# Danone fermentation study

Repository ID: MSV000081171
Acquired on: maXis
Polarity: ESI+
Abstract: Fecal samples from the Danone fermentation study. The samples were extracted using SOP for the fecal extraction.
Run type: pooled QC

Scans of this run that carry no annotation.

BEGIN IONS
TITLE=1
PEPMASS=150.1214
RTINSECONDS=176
95.051 7
105.034 100
106.040 21
116.968 6
130.982 6
131.980 8
135.105 32
146.030 6
END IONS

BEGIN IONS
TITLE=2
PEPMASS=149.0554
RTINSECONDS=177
95.051 17
105.033 100
116.973 11
126.042 14
135.109 12
END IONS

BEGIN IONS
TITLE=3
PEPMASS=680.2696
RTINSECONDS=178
299.109 3
334.990 3
335.189 3
337.042 4
337.104 51
338.102 11
340.823 3
355.088 3
365.072 6
365.134 100
366.107 4
366.139 24
367.140 4
397.392 3
399.059 2
403.948 3
455.917 3
466.809 3
484.048 3
510.970 3
597.647 3
639.425 2
END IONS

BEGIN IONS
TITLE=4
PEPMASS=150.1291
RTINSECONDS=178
77.038 4
89.061 1
105.032 9
106.040 1
122.019 2
134.093 5
135.103 8
145.010 1
150.128 100
END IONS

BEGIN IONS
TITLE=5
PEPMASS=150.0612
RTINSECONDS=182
95.024 14
105.033 48
121.962 14
134.095 10
135.105 31
143.003 9
150.063 100
END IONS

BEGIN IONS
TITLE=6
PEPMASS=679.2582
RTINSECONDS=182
143.048 2
195.070 4
260.026 2
267.043 2
306.988 4
320.877 2
337.057 3
337.105 47
338.110 11
343.407 2
358.028 3
365.054 2
365.137 100
366.144 26
366.363 2
367.142 4
429.442 3
501.898 3
553.016 2
568.809 2
576.638 3
616.003 3
END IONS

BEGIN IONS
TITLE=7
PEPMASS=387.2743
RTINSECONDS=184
170.852 2
178.124 12
203.768 3
205.130 100
206.133 13
206.990 2
207.119 2
212.021 2
214.029 3
251.899 2
287.022 2
340.087 2
355.942 2
END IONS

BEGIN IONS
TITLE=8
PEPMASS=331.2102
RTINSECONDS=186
105.034 5
119.046 3
123.116 3
136.926 4
137.127 3
149.059 100
150.064 10
189.017 4
199.073 3
202.110 4
205.166 4
220.048 5
223.046 3
226.160 3
238.916 4
247.084 3
253.140 3
264.090 3
291.977 5
308.923 3
318.033 4
331.210 54
END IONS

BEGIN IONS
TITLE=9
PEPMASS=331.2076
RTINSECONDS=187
84.089 3
95.051 3
105.018 3
105.034 4
143.088 3
149.060 82
150.064 5
154.077 4
200.984 3
213.007 3
218.015 3
224.938 3
230.137 3
249.094 3
258.090 3
282.935 2
285.060 2
298.915 2
307.131 2
317.066 3
329.193 8
331.209 100
END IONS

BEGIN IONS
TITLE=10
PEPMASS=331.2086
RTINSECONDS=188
82.074 2
105.017 1
105.035 5
121.031 1
145.053 2
149.059 58
150.063 4
176.953 2
185.047 2
197.957 2
209.992 1
215.020 1
250.161 2
263.903 1
288.185 3
288.970 1
295.006 2
300.990 2
315.281 1
325.167 2
329.189 4
331.210 100
END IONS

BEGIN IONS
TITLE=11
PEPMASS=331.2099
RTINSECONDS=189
121.103 2
126.035 3
149.060 85
149.158 2
173.011 3
246.990 2
298.968 2
301.038 3
305.874 4
323.845 2
325.035 3
328.973 2
329.189 10
331.210 100
END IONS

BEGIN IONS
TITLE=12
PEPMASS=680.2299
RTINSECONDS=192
223.087 4
276.872 4
296.908 4
323.220 4
334.869 4
337.102 76
338.093 5
338.115 8
363.184 4
365.137 100
365.216 6
365.692 6
366.133 25
367.143 8
372.885 5
394.945 4
396.001 4
418.844 4
457.823 4
475.437 5
478.079 5
575.932 5
END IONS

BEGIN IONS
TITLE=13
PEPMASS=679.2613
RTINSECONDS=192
168.794 3
273.106 2
292.018 2
337.040 2
337.107 47
338.112 13
341.277 2
341.962 3
365.138 100
366.142 32
382.934 2
407.987 4
411.069 3
417.080 3
428.960 2
536.419 3
556.341 3
568.744 2
601.079 2
637.333 3
END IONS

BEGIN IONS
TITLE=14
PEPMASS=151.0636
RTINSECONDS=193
80.992 15
104.008 24
105.019 26
105.038 18
106.038 32
119.047 22
119.074 26
122.018 23
128.013 27
132.013 35
135.105 100
END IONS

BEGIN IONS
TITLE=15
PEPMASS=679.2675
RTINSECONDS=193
124.871 3
159.016 3
172.991 3
232.937 3
266.996 3
315.922 3
322.785 3
337.106 58
338.104 9
339.114 4
364.140 3
365.134 100
365.415 2
366.140 28
367.142 4
390.816 2
417.888 3
579.082 3
607.892 3
617.213 3
624.900 3
639.831 3
END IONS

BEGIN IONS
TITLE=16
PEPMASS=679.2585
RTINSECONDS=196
245.748 2
264.029 3
337.102 46
338.107 6
365.043 3
365.137 100
366.139 13
369.145 3
609.450 2
616.985 3
END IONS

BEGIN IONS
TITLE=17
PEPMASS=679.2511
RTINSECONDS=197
174.839 5
264.949 2
288.996 3
294.952 2
305.206 3
312.992 2
337.102 55
338.108 10
365.135 100
366.143 18
367.144 7
374.041 4
402.001 4
423.429 4
480.034 3
488.480 3
512.377 4
532.036 3
534.225 4
563.165 3
617.034 3
650.802 2
END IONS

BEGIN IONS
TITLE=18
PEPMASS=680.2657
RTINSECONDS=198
105.033 3
166.115 3
241.139 3
274.833 2
314.132 2
337.103 51
338.110 14
356.928 3
363.125 2
365.091 4
365.136 100
366.098 5
366.145 11
367.139 5
508.046 3
535.889 3
538.937 2
574.827 2
575.309 2
593.738 2
604.004 2
611.143 3
END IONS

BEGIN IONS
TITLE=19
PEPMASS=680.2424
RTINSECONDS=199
184.985 2
197.008 2
199.017 2
243.071 2
336.814 3
337.000 4
337.104 50
338.103 5
361.955 4
365.095 5
365.137 100
366.141 32
367.134 6
398.122 2
420.477 3
464.953 2
480.045 3
496.990 3
523.958 2
541.143 3
633.204 3
635.054 2
END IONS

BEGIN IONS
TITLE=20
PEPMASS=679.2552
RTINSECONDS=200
174.133 3
204.938 3
209.026 4
216.883 3
305.035 2
313.173 3
330.924 3
337.105 59
338.104 10
339.113 5
365.133 100
366.145 17
367.155 3
370.956 3
391.080 3
445.973 3
514.822 3
563.213 3
630.945 4
638.524 3
651.554 3
653.653 4
END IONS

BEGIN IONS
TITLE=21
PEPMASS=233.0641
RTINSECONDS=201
105.037 36
118.961 28
158.930 39
163.080 33
191.020 22
197.017 31
209.060 40
211.016 35
215.022 100
221.086 65
END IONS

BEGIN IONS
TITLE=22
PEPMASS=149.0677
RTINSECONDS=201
77.038 12
105.034 100
135.103 23
END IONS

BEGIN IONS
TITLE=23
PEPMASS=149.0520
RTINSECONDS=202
95.050 18
105.033 100
106.037 12
120.085 16
135.102 14
END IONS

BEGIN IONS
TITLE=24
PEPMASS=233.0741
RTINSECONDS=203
97.973 19
98.969 28
105.035 100
145.071 29
152.953 34
168.977 31
172.025 34
178.996 35
190.125 24
201.037 22
203.944 51
207.054 35
209.064 60
215.020 61
221.976 19
222.027 19
228.960 41
END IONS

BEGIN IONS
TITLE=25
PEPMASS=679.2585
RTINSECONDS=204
131.086 3
173.091 3
255.045 3
316.928 2
336.951 2
337.103 47
338.109 8
347.021 4
363.131 2
365.135 100
366.141 20
367.009 4
367.149 3
398.934 2
488.978 2
597.952 3
661.092 2
END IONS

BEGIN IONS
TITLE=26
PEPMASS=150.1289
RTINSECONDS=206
88.954 4
91.054 2
98.105 2
105.034 14
106.039 2
134.098 5
135.104 16
139.008 4
139.985 3
146.036 2
150.128 100
END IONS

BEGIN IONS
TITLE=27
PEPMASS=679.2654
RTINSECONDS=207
145.027 4
206.022 3
233.874 3
244.105 3
334.861 3
337.046 3
337.103 46
338.105 5
343.059 3
356.860 4
365.023 3
365.136 100
366.138 36
398.844 3
439.341 3
445.903 3
456.890 3
464.755 3
546.882 3
549.540 3
587.849 3
621.827 3
END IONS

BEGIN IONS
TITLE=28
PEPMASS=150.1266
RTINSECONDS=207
104.007 4
105.019 2
105.035 15
106.036 3
108.969 2
128.016 2
132.002 3
134.087 3
135.078 2
135.105 25
136.111 2
150.128 100
END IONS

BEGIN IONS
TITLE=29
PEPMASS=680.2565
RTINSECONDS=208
243.093 3
257.957 2
271.042 3
291.329 2
337.105 46
338.104 13
365.137 100
366.096 4
366.145 14
442.047 3
448.953 3
476.516 2
524.026 2
587.192 2
587.311 2
609.286 2
END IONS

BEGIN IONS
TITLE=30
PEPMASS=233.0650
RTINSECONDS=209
77.035 30
99.085 42
105.033 100
149.013 30
161.128 30
168.944 33
179.002 37
197.011 48
209.957 44
215.019 71
215.116 33
227.103 33
231.045 29
END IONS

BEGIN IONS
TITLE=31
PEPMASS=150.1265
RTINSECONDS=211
99.005 3
105.033 32
106.037 2
116.002 3
120.018 3
120.082 3
131.926 2
132.003 6
135.104 24
150.127 100
END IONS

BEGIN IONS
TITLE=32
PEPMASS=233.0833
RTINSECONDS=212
90.977 49
105.033 100
106.037 81
172.920 62
197.014 34
207.048 72
215.022 81
216.033 45
217.007 60
224.056 51
END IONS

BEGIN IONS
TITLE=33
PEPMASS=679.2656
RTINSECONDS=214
105.025 4
337.019 3
337.056 3
337.101 41
338.073 3
338.100 4
365.135 100
366.140 22
367.136 4
377.096 3
388.823 3
404.196 2
426.035 3
445.454 2
494.407 3
545.819 3
576.455 3
579.255 3
618.027 2
620.917 3
636.040 3
662.773 3
END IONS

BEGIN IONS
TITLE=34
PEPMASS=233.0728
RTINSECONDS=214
105.031 90
117.059 55
139.034 100
190.041 33
192.032 37
215.031 92
218.066 49
231.008 37
END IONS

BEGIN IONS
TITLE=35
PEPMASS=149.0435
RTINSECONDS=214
102.978 22
105.035 100
106.037 16
129.936 23
132.003 12
135.104 63
END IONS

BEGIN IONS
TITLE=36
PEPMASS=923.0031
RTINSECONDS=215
179.005 5
233.092 5
247.933 7
259.928 5
319.941 11
321.928 17
337.100 5
452.960 6
453.946 15
543.966 12
545.950 6
565.972 9
585.976 6
677.934 7
677.978 16
678.970 9
679.014 8
789.922 6
789.992 59
791.012 11
858.820 5
923.010 100
END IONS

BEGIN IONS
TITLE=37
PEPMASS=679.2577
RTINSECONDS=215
187.879 4
212.214 3
310.903 3
313.895 3
336.197 3
337.030 4
337.108 39
338.106 16
364.080 3
365.135 100
366.046 4
366.136 21
367.143 3
369.053 4
399.079 3
404.845 3
462.951 4
490.997 3
516.867 3
582.849 4
591.769 3
594.893 3
END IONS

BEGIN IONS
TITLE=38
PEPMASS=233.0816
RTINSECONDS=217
105.037 100
114.046 40
160.991 24
164.928 27
179.000 55
187.115 29
193.126 32
197.014 31
209.068 57
215.020 32
215.140 21
216.024 28
218.065 23
END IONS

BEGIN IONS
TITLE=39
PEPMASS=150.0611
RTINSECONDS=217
84.961 9
105.034 100
106.041 10
132.001 11
135.103 14
150.063 39
END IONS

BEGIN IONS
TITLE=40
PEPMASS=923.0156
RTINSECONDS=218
232.914 6
245.935 9
247.933 14
248.919 6
270.923 5
320.685 6
321.929 16
324.933 5
339.938 7
341.928 7
431.945 6
453.947 15
543.977 6
563.971 6
565.971 19
566.965 10
635.962 5
657.963 5
677.985 56
789.991 36
790.997 14
923.013 100
END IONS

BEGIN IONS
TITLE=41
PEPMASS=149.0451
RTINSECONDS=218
88.014 14
105.034 100
135.104 64
136.100 11
END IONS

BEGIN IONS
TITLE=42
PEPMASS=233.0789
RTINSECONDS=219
95.049 53
105.034 56
115.005 69
173.032 53
179.008 83
185.928 64
190.972 92
207.054 56
208.952 58
209.956 56
215.029 92
217.268 61
221.080 100
222.942 50
225.069 56
END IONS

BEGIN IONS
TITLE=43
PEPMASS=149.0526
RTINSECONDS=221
78.996 14
84.960 8
102.091 9
105.010 17
105.034 100
106.038 9
123.080 8
133.979 9
135.104 26
END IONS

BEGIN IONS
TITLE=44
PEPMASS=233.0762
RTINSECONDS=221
99.079 6
105.033 18
130.071 7
160.992 6
168.947 7
170.961 6
179.004 6
198.017 7
208.903 5
209.064 31
226.034 7
229.001 5
231.057 5
233.078 100
END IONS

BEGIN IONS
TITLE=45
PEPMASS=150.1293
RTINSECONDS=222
77.041 2
105.014 2
105.033 12
106.034 3
107.039 1
110.057 2
123.078 1
126.997 1
134.102 2
135.103 11
146.028 1
150.128 100
END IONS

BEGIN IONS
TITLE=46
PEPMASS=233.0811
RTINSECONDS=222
105.034 24
140.147 5
168.083 5
172.002 5
179.003 5
187.956 6
197.012 4
198.017 6
215.023 10
227.967 6
233.080 100
END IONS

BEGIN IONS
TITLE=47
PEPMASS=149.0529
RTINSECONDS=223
105.031 100
120.991 20
131.049 26
132.001 28
135.105 82
138.088 17
END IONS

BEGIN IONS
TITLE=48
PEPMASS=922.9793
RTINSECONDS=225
245.936 8
247.927 8
248.911 7
250.914 29
291.942 7
319.938 7
321.932 24
339.945 8
341.940 9
359.946 10
431.945 8
453.954 10
545.952 16
565.962 32
657.964 13
677.974 45
678.974 13
754.884 10
769.965 7
789.988 100
790.992 18
921.449 7
END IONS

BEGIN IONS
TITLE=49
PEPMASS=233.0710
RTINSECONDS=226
98.971 48
105.031 67
111.008 57
124.985 55
130.995 62
193.924 62
197.017 52
209.066 76
212.030 83
215.019 100
218.072 69
228.964 55
END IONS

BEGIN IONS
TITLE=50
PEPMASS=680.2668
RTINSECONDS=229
125.021 4
133.101 2
187.169 2
199.984 3
300.954 3
303.059 2
337.106 46
338.113 8
339.111 3
349.013 2
363.735 2
365.085 4
365.139 100
366.140 27
366.823 2
367.147 4
472.760 2
524.843 4
560.874 2
582.954 2
617.988 2
626.744 2
END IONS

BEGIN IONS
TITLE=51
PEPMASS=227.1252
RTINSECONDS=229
105.031 26
107.079 7
111.114 4
145.951 6
149.063 5
158.962 5
166.945 4
183.109 4
184.965 5
186.955 7
193.208 5
194.989 4
205.010 3
209.113 4
209.151 5
212.974 5
216.029 4
216.065 5
219.013 4
227.125 100
END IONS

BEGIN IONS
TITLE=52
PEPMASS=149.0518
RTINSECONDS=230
77.038 8
88.907 7
95.049 12
105.035 100
107.087 15
110.005 10
131.052 7
135.104 27
END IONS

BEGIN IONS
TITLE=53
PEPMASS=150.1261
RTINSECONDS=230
77.035 2
84.957 2
105.032 12
107.090 2
127.004 2
132.083 2
134.098 4
135.104 13
150.127 100
END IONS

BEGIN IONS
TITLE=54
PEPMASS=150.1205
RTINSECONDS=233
90.967 9
98.996 13
105.033 50
106.048 11
122.096 10
126.999 9
130.976 19
132.006 22
135.104 100
136.049 17
147.045 16
END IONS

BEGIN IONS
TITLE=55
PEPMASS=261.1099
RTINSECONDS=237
85.912 11
105.043 8
111.984 5
124.089 5
152.964 8
162.105 6
164.929 5
190.961 6
215.219 5
222.991 9
229.042 7
234.000 7
258.946 5
259.106 6
261.108 100
END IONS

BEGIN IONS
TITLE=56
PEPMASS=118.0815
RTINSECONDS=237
94.954 10
97.136 12
118.085 100
END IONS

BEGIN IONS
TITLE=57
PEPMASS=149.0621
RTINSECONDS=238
82.027 4
105.034 15
106.039 3
106.961 2
116.881 4
134.016 3
135.104 17
149.060 100
END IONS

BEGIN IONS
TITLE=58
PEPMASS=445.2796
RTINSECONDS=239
105.029 6
142.946 5
172.023 5
175.137 9
202.090 6
227.943 8
233.078 17
257.016 5
277.076 5
312.121 7
325.123 6
335.876 12
337.105 5
362.843 6
365.132 6
371.853 13
387.179 9
389.044 8
390.460 6
402.688 5
403.075 7
445.277 100
END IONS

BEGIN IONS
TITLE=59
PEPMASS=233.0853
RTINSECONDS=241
84.960 85
105.035 46
150.936 54
170.955 68
176.920 59
211.008 59
231.009 100
END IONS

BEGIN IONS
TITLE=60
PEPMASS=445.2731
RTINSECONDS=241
82.066 7
102.056 11
163.008 11
233.078 10
259.083 7
278.915 9
292.967 7
313.204 7
318.026 6
319.044 7
331.889 12
358.069 14
365.046 7
377.007 7
389.390 8
397.756 7
404.876 8
407.056 7
410.040 7
417.244 6
417.873 8
445.277 100
END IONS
